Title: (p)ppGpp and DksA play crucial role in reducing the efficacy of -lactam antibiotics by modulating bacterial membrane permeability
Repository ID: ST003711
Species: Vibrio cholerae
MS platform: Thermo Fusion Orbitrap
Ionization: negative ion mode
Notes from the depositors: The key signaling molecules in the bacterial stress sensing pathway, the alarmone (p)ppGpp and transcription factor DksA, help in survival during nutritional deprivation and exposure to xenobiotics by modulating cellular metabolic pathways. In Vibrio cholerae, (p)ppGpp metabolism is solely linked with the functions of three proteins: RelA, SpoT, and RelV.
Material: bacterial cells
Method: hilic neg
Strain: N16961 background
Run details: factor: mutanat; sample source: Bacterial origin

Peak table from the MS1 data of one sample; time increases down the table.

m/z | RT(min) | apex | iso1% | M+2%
500.8776 | 6.26 | 1.5e4 | - | -
402.9006 | 6.26 | 1.4e4 | - | -
212.9806 | 6.26 | 1.3e4 | - | -
332.9553 | 6.26 | 1.2e4 | - | -
393.0443 | 6.26 | 1.1e4 | - | -
347.0022 | 6.26 | 1.0e4 | - | -
342.9840 | 6.26 | 1.0e4 | - | -
557.0083 | 6.26 | 9.8e3 | - | -
226.0122 | 6.26 | 8.7e3 | - | -
274.0336 | 6.26 | 6.7e3 | - | -
398.0261 | 6.29 | 6.4e4 | - | -
199.0013 | 6.29 | 5.7e4 | - | -
424.9660 | 6.29 | 5.6e4 | - | -
402.9951 | 6.29 | 2.4e4 | - | -
184.9857 | 6.29 | 2.4e4 | - | -
462.9218 | 6.29 | 2.4e4 | - | -
127.0512 | 6.29 | 2.2e4 | - | -
243.0389 | 6.29 | 2.1e4 | - | -
560.8984 | 6.29 | 2.1e4 | - | -
252.9427 | 6.29 | 1.9e4 | - | -
445.0160 | 6.29 | 1.9e4 | - | -
228.0280 | 6.29 | 1.5e4 | - | -
628.8652 | 6.29 | 1.4e4 | - | -
371.0919 | 6.29 | 1.3e4 | - | -
358.9478 | 6.29 | 1.0e4 | - | -
229.0830 | 6.29 | 9.8e3 | - | -
169.8770 | 6.29 | 9.4e3 | - | -
654.9851 | 6.29 | 6.5e3 | - | -
394.9553 | 6.32 | 6.5e4 | 9 | -
492.9323 | 6.32 | 5.3e4 | - | -
537.0629 | 6.32 | 3.1e4 | - | -
366.9603 | 6.32 | 3.1e4 | - | -
296.9784 | 6.32 | 2.9e4 | - | -
662.7665 | 6.32 | 2.4e4 | - | -
166.9750 | 6.32 | 1.9e4 | - | -
334.9342 | 6.32 | 1.8e4 | - | -
187.1088 | 6.32 | 1.6e4 | - | -
549.0632 | 6.32 | 1.6e4 | - | -
221.0667 | 6.32 | 1.3e4 | - | -
726.8425 | 6.32 | 1.2e4 | - | -
230.9912 | 6.32 | 1.2e4 | - | -
214.9962 | 6.32 | 1.0e4 | - | -
522.9431 | 6.32 | 8.9e3 | - | -
574.9356 | 6.32 | 8.9e3 | - | -
241.0120 | 6.32 | 8.8e3 | - | -
484.9870 | 6.32 | 8.1e3 | - | -
824.8191 | 6.32 | 6.7e3 | - | -
401.2157 | 6.32 | 6.4e3 | - | -
390.9005 | 6.35 | 6.4e4 | - | -
590.9094 | 6.35 | 5.2e4 | - | -
214.8918 | 6.35 | 4.7e4 | - | -
526.8333 | 6.35 | 4.3e4 | - | -
605.9566 | 6.35 | 4.0e4 | - | -
174.9469 | 6.35 | 3.4e4 | - | -
305.5707 | 6.35 | 2.8e4 | - | -
158.9253 | 6.35 | 2.7e4 | - | -
113.0355 | 6.35 | 2.3e4 | - | -
179.0561 | 6.35 | 1.8e4 | - | -
266.0705 | 6.35 | 1.7e4 | - | -
552.9534 | 6.35 | 1.6e4 | - | -
624.8103 | 6.35 | 1.6e4 | - | -
460.0274 | 6.35 | 1.5e4 | - | -
178.9401 | 6.35 | 1.5e4 | - | -
703.9338 | 6.35 | 1.5e4 | - | -
294.9278 | 6.35 | 1.5e4 | - | -
114.0195 | 6.35 | 1.4e4 | - | -
306.0667 | 6.35 | 1.4e4 | - | -
440.0895 | 6.35 | 1.4e4 | 46 | -
444.0679 | 6.35 | 1.4e4 | - | -
197.8951 | 6.35 | 1.3e4 | - | -
234.9006 | 6.35 | 1.2e4 | - | -
839.8669 | 6.35 | 1.2e4 | - | -
378.9814 | 6.35 | 1.1e4 | - | -
805.9657 | 6.35 | 1.0e4 | - | -
601.1392 | 6.35 | 1.0e4 | - | -
476.9583 | 6.35 | 9.2e3 | - | -
504.0891 | 6.35 | 8.7e3 | - | -
409.1458 | 6.35 | 8.0e3 | - | -
341.0257 | 6.35 | 7.3e3 | - | -
265.1481 | 6.35 | 7.2e3 | - | -
760.7433 | 6.35 | 6.7e3 | - | -
178.8843 | 6.35 | 5.7e3 | - | -
410.0025 | 6.37 | 6.0e4 | - | -
741.8897 | 6.37 | 3.1e4 | - | -
670.0327 | 6.37 | 2.8e4 | - | -
625.0587 | 6.37 | 2.8e4 | - | -
180.9309 | 6.37 | 2.2e4 | - | -
527.0816 | 6.37 | 2.2e4 | - | -
572.0554 | 6.37 | 2.0e4 | - | -
556.1652 | 6.37 | 1.6e4 | - | -
707.9885 | 6.37 | 1.4e4 | - | -
768.0094 | 6.37 | 1.2e4 | - | -
821.0131 | 6.37 | 1.2e4 | - | -
198.0173 | 6.37 | 1.1e4 | - | -
903.9427 | 6.37 | 9.4e3 | - | -
587.0912 | 6.37 | 9.1e3 | - | -
386.0625 | 6.37 | 9.1e3 | - | -
298.0100 | 6.37 | 8.4e3 | - | -
254.9134 | 6.37 | 8.4e3 | - | -
258.1825 | 6.37 | 8.0e3 | - | -
545.9355 | 6.40 | 5.2e4 | - | -
174.0883 | 6.40 | 4.1e4 | - | -
643.9125 | 6.40 | 3.6e4 | - | -
131.0825 | 6.40 | 2.6e4 | - | -
152.9957 | 6.40 | 2.6e4 | - | -
779.8457 | 6.40 | 2.6e4 | - | -
215.0458 | 6.40 | 2.5e4 | - | -
334.0076 | 6.40 | 2.5e4 | - | -
140.0117 | 6.40 | 2.5e4 | - | -
296.0518 | 6.40 | 2.0e4 | - | -
431.9845 | 6.40 | 1.9e4 | - | -
610.0117 | 6.40 | 1.8e4 | - | -
565.0373 | 6.40 | 1.8e4 | - | -
877.8226 | 6.40 | 1.4e4 | - | -
512.0342 | 6.40 | 1.2e4 | - | -
272.0655 | 6.40 | 1.1e4 | - | -
385.0656 | 6.40 | 1.0e4 | - | -
384.0467 | 6.40 | 1.0e4 | - | -
351.9797 | 6.40 | 9.9e3 | - | -
529.9615 | 6.40 | 9.7e3 | - | -
164.9569 | 6.40 | 7.0e3 | - | -
96.9804 | 6.40 | 6.2e3 | - | -
216.9285 | 6.43 | 3.5e4 | - | -
558.1820 | 6.43 | 2.9e4 | - | -
485.9144 | 6.43 | 2.7e4 | - | -
583.8914 | 6.43 | 2.7e4 | - | -
681.8686 | 6.43 | 2.4e4 | - | -
287.9813 | 6.43 | 1.5e4 | - | -
373.2096 | 6.43 | 1.4e4 | - | -
198.9179 | 6.43 | 1.4e4 | - | -
817.8014 | 6.43 | 1.2e4 | - | -
498.1612 | 6.43 | 1.2e4 | - | -
387.0926 | 6.43 | 1.2e4 | - | -
469.9405 | 6.43 | 9.0e3 | - | -
763.8716 | 6.43 | 8.6e3 | - | -
349.0542 | 6.43 | 8.5e3 | - | -
646.7922 | 6.43 | 7.8e3 | - | -
178.9726 | 6.46 | 5.3e4 | - | -
314.9057 | 6.46 | 3.6e4 | - | -
487.1449 | 6.46 | 3.0e4 | - | -
412.8827 | 6.46 | 1.9e4 | - | -
332.8778 | 6.46 | 1.8e4 | - | -
439.0965 | 6.46 | 1.6e4 | - | -
252.0393 | 6.46 | 1.3e4 | - | -
530.8884 | 6.46 | 1.2e4 | - | -
523.0578 | 6.46 | 1.1e4 | - | -
798.6992 | 6.46 | 9.8e3 | - | -
166.0509 | 6.46 | 9.7e3 | - | -
271.1049 | 6.46 | 7.9e3 | - | -
764.7982 | 6.46 | 5.7e3 | - | -
177.0404 | 6.46 | 5.7e3 | - | -
312.1723 | 6.46 | 5.7e3 | - | -
666.8212 | 6.46 | 5.4e3 | - | -
218.0065 | 6.46 | 5.0e3 | - | -
466.8123 | 6.49 | 6.2e4 | - | -
564.7893 | 6.49 | 4.7e4 | - | -
700.7223 | 6.49 | 2.4e4 | - | -
450.8385 | 6.49 | 2.2e4 | - | -
738.6786 | 6.49 | 1.7e4 | - | -
312.8690 | 6.49 | 1.6e4 | - | -
684.7484 | 6.49 | 1.6e4 | - | -
416.1079 | 6.49 | 1.6e4 | - | -
350.8248 | 6.49 | 1.5e4 | - | -
722.7048 | 6.49 | 1.5e4 | - | -
548.8154 | 6.49 | 1.4e4 | - | -
572.8989 | 6.49 | 8.1e3 | - | -
246.9502 | 6.49 | 7.9e3 | - | -
294.1794 | 6.49 | 6.6e3 | - | -
566.7875 | 6.49 | 6.6e3 | - | -
820.6810 | 6.49 | 6.5e3 | - | -
112.0402 | 6.49 | 6.1e3 | - | -
155.0712 | 6.49 | 6.0e3 | - | -
169.0869 | 6.49 | 5.7e3 | - | -
98.9667 | 6.52 | 5.3e4 | - | -
504.7683 | 6.52 | 4.7e4 | - | -
602.7456 | 6.52 | 3.5e4 | - | -
488.7944 | 6.52 | 2.6e4 | - | -
640.7013 | 6.52 | 2.3e4 | - | -
178.0720 | 6.52 | 2.1e4 | - | -
586.7716 | 6.52 | 1.8e4 | - | -
624.7273 | 6.52 | 1.6e4 | - | -
776.6341 | 6.52 | 1.3e4 | - | -
356.0868 | 6.52 | 1.0e4 | - | -
288.8246 | 6.52 | 9.0e3 | - | -
506.7664 | 6.52 | 8.7e3 | - | -
112.0232 | 6.52 | 7.7e3 | - | -
604.7437 | 6.52 | 7.5e3 | - | -
608.7531 | 6.52 | 5.8e3 | - | -
141.0555 | 6.52 | 5.2e3 | - | -
134.8945 | 6.55 | 6.4e4 | - | -
352.8616 | 6.55 | 3.2e4 | - | -
154.9282 | 6.55 | 2.4e4 | - | -
136.8916 | 6.55 | 2.2e4 | - | -
308.8326 | 6.55 | 2.0e4 | - | -
578.7010 | 6.55 | 1.8e4 | - | -
426.7940 | 6.55 | 1.8e4 | 69 | -
444.7654 | 6.55 | 1.6e4 | - | -
406.7914 | 6.55 | 1.5e4 | - | -
474.9218 | 6.55 | 1.5e4 | - | -
196.9448 | 6.55 | 1.2e4 | - | -
562.7271 | 6.55 | 1.0e4 | - | -
276.9499 | 6.55 | 9.6e3 | - | -
662.6832 | 6.55 | 8.6e3 | - | -
390.8174 | 6.55 | 8.3e3 | - | -
137.0243 | 6.55 | 8.2e3 | - | -
564.7247 | 6.55 | 8.2e3 | - | -
288.1568 | 6.55 | 8.0e3 | - | -
482.7216 | 6.55 | 7.3e3 | - | -
610.8548 | 6.55 | 6.8e3 | - | -
281.9789 | 6.55 | 6.5e3 | - | -
698.6598 | 6.55 | 6.3e3 | - | -
472.8205 | 6.55 | 5.9e3 | - | -
270.0033 | 6.55 | 5.6e3 | - | -
626.7250 | 6.55 | 5.3e3 | - | -
141.0920 | 6.55 | 5.1e3 | - | -
113.0606 | 6.55 | 5.1e3 | - | -
716.6313 | 6.55 | 5.0e3 | - | -
442.7681 | 6.58 | 3.2e4 | - | -
376.9449 | 6.58 | 2.9e4 | - | -
172.8990 | 6.58 | 2.6e4 | - | -
480.7241 | 6.58 | 1.4e4 | - | -
542.7244 | 6.58 | 1.2e4 | - | -
135.0310 | 6.58 | 1.2e4 | - | -
760.6605 | 6.58 | 1.1e4 | - | -
526.7503 | 6.58 | 9.4e3 | - | -
600.6827 | 6.58 | 7.7e3 | - | -
244.1669 | 6.58 | 7.6e3 | - | -
678.6574 | 6.58 | 6.9e3 | - | -
279.2332 | 6.58 | 6.1e3 | - | -
242.0436 | 6.58 | 5.5e3 | - | -
466.7475 | 6.58 | 5.1e3 | - | -
554.6564 | 6.58 | 5.0e3 | - | -
98.9667 | 6.61 | 6.0e4 | - | -
306.8352 | 6.61 | 5.0e4 | - | -
344.7912 | 6.61 | 1.2e4 | - | -
268.8794 | 6.61 | 1.2e4 | - | -
428.7915 | 6.61 | 9.7e3 | - | -
156.9252 | 6.61 | 9.3e3 | - | -
366.7911 | 6.61 | 9.0e3 | - | -
96.0089 | 6.61 | 8.7e3 | - | -
418.7236 | 6.61 | 8.0e3 | - | -
244.8349 | 6.61 | 7.7e3 | - | -
512.8778 | 6.61 | 7.5e3 | - | -
267.0737 | 6.61 | 7.4e3 | - | -
518.6981 | 6.61 | 7.3e3 | - | -
540.7454 | 6.61 | 6.4e3 | - | -
404.7472 | 6.61 | 6.1e3 | - | -
360.9709 | 6.61 | 6.0e3 | - | -
136.0403 | 6.61 | 6.0e3 | - | -
118.9181 | 6.61 | 5.5e3 | - | -
456.6979 | 6.61 | 5.3e3 | - | -
258.0386 | 6.64 | 3.8e4 | - | -
404.8122 | 6.64 | 2.5e4 | - | -
290.8613 | 6.64 | 2.5e4 | - | -
106.0409 | 6.64 | 1.6e4 | - | -
464.7500 | 6.64 | 1.1e4 | - | -
500.7267 | 6.64 | 7.5e3 | - | -
516.7008 | 6.64 | 7.3e3 | - | -
616.6569 | 6.64 | 7.0e3 | - | -
356.0157 | 6.64 | 5.2e3 | - | -
220.9710 | 6.67 | 1.6e4 | - | -
364.7939 | 6.67 | 1.3e4 | - | -
130.9572 | 6.67 | 1.1e4 | - | -
274.1410 | 6.67 | 8.9e3 | - | -
366.8564 | 6.67 | 8.6e3 | - | -
284.7881 | 6.67 | 8.5e3 | - | -
118.0409 | 6.67 | 8.0e3 | - | -
221.0667 | 6.67 | 6.6e3 | - | -
102.9566 | 6.67 | 6.5e3 | - | -
110.0246 | 6.67 | 6.0e3 | - | -
119.0249 | 6.67 | 5.5e3 | - | -
700.6574 | 6.67 | 5.3e3 | - | -
163.0399 | 6.67 | 5.3e3 | - | -
539.1388 | 6.70 | 4.2e4 | 28 | 27
601.1393 | 6.70 | 3.0e4 | - | -
416.2153 | 6.70 | 2.5e4 | - | -
341.1092 | 6.70 | 1.8e4 | - | -
380.7678 | 6.70 | 1.6e4 | - | -
549.1674 | 6.70 | 1.5e4 | - | -
382.7651 | 6.70 | 1.2e4 | - | -
292.8586 | 6.70 | 9.8e3 | - | -
661.1604 | 6.70 | 9.7e3 | - | -
239.0167 | 6.70 | 7.3e3 | - | -
95.0249 | 6.70 | 6.7e3 | - | -
282.2522 | 6.70 | 6.7e3 | - | -
420.7212 | 6.70 | 6.4e3 | - | -
185.1547 | 6.70 | 6.1e3 | - | -
222.9681 | 6.70 | 5.8e3 | - | -
127.0399 | 6.70 | 5.4e3 | - | -
676.6784 | 6.70 | 5.2e3 | - | -
384.7627 | 6.70 | 5.1e3 | - | -
116.9723 | 6.73 | 4.8e4 | - | -
116.9284 | 6.73 | 3.2e4 | - | -
94.9249 | 6.73 | 1.6e4 | - | -
178.8429 | 6.73 | 1.3e4 | - | -
282.7908 | 6.73 | 1.2e4 | - | -
390.8358 | 6.73 | 8.9e3 | - | -
266.8169 | 6.73 | 8.5e3 | - | -
297.2437 | 6.73 | 8.4e3 | - | -
488.8130 | 6.73 | 7.0e3 | - | -
248.9734 | 6.73 | 6.3e3 | - | -
502.7243 | 6.73 | 6.0e3 | - | -
236.9714 | 6.73 | 5.3e3 | - | -
339.2002 | 6.73 | 5.0e3 | - | -
345.1782 | 6.76 | 4.3e4 | 18 | -
406.8099 | 6.76 | 1.4e4 | - | -
510.8599 | 6.76 | 1.2e4 | - | -
180.8400 | 6.76 | 8.8e3 | - | -
269.2488 | 6.76 | 8.2e3 | - | -
390.2945 | 6.76 | 7.9e3 | - | -
194.9058 | 6.76 | 7.9e3 | - | -
140.9860 | 6.76 | 7.4e3 | - | -
165.0407 | 6.76 | 7.3e3 | - | -
160.9113 | 6.76 | 7.3e3 | - | -
205.1598 | 6.76 | 6.3e3 | - | -
215.0099 | 6.76 | 5.8e3 | - | -
274.8874 | 6.76 | 5.8e3 | - | -
158.0821 | 6.76 | 5.4e3 | - | -
358.7208 | 6.76 | 5.4e3 | - | -
108.9018 | 6.79 | 5.5e4 | - | -
388.8384 | 6.79 | 2.0e4 | - | -
135.0309 | 6.79 | 8.3e3 | - | -
117.0555 | 6.79 | 8.0e3 | - | -
462.7710 | 6.79 | 7.9e3 | - | -
372.8645 | 6.79 | 6.7e3 | - | -
122.0327 | 6.79 | 6.3e3 | - | -
464.7684 | 6.79 | 6.3e3 | - | -
396.9089 | 6.79 | 5.9e3 | - | -
438.7265 | 6.79 | 5.6e3 | - | -
660.7043 | 6.79 | 5.5e3 | - | -
157.0869 | 6.82 | 3.5e4 | 12 | -
185.1183 | 6.82 | 1.4e4 | - | -
371.0089 | 6.82 | 1.4e4 | - | -
486.8155 | 6.82 | 1.3e4 | - | -
328.8173 | 6.82 | 9.8e3 | - | -
112.8959 | 6.82 | 7.6e3 | - | -
346.9644 | 6.82 | 7.6e3 | - | -
183.1026 | 6.82 | 7.0e3 | - | -
478.7450 | 6.82 | 6.4e3 | - | -
576.7224 | 6.82 | 5.6e3 | - | -
298.9318 | 6.82 | 5.4e3 | - | -
151.0400 | 6.82 | 5.3e3 | - | -
234.1582 | 6.82 | 5.3e3 | - | -
116.9723 | 6.85 | 6.3e4 | - | -
110.8988 | 6.85 | 3.8e4 | - | -
273.0319 | 6.85 | 3.2e4 | - | -
92.9278 | 6.85 | 2.3e4 | - | -
231.1351 | 6.85 | 1.3e4 | - | -
137.0355 | 6.85 | 1.1e4 | - | -
135.9208 | 6.85 | 1.1e4 | - | -
159.1025 | 6.85 | 8.5e3 | - | -
474.2216 | 6.85 | 7.8e3 | - | -
251.0708 | 6.85 | 7.6e3 | - | -
191.1077 | 6.85 | 6.6e3 | - | -
248.8115 | 6.85 | 6.6e3 | - | -
262.8456 | 6.85 | 5.8e3 | - | -
125.9001 | 6.85 | 5.6e3 | - | -
351.0169 | 6.85 | 4.9e3 | - | -
99.0062 | 6.88 | 1.9e4 | - | -
172.9578 | 6.88 | 8.0e3 | - | -
480.7423 | 6.88 | 7.8e3 | - | -
213.1497 | 6.88 | 6.8e3 | - | -
173.1182 | 6.88 | 6.3e3 | - | -
127.0147 | 6.88 | 5.8e3 | - | -
336.8878 | 6.88 | 5.6e3 | - | -
375.2485 | 6.88 | 5.4e3 | - | -
123.0086 | 6.88 | 5.3e3 | - | -
256.8821 | 6.88 | 5.2e3 | - | -
725.2362 | 6.91 | 2.7e4 | - | -
201.0255 | 6.91 | 2.5e4 | - | -
227.0440 | 6.91 | 1.2e4 | - | -
159.9652 | 6.91 | 1.2e4 | - | -
178.8403 | 6.91 | 1.0e4 | - | -
391.0211 | 6.91 | 9.9e3 | - | -
171.0662 | 6.91 | 8.5e3 | - | -
246.8143 | 6.91 | 7.8e3 | - | -
135.0311 | 6.91 | 7.7e3 | - | -
334.8958 | 6.91 | 7.7e3 | - | -
87.0449 | 6.91 | 7.0e3 | - | -
103.0399 | 6.91 | 6.4e3 | - | -
230.8403 | 6.91 | 6.3e3 | - | -
330.8147 | 6.91 | 6.3e3 | - | -
586.7903 | 6.91 | 6.0e3 | - | -
241.1811 | 6.91 | 5.7e3 | - | -
268.8141 | 6.91 | 5.5e3 | - | -
171.8742 | 6.91 | 5.4e3 | - | -
682.7694 | 6.91 | 5.2e3 | - | -
100.0038 | 6.91 | 5.0e3 | - | -
118.9694 | 6.94 | 1.9e4 | - | -
176.8433 | 6.94 | 1.7e4 | - | -
167.8775 | 6.94 | 1.6e4 | - | -
254.8848 | 6.94 | 1.5e4 | - | -
174.9924 | 6.94 | 1.4e4 | - | -
150.0018 | 6.94 | 1.0e4 | - | -
524.7713 | 6.94 | 9.2e3 | - | -
143.9155 | 6.94 | 8.3e3 | - | -
584.7926 | 6.94 | 7.6e3 | - | -
180.0877 | 6.94 | 6.4e3 | - | -
112.9991 | 6.94 | 6.3e3 | - | -
92.0252 | 6.94 | 5.5e3 | - | -
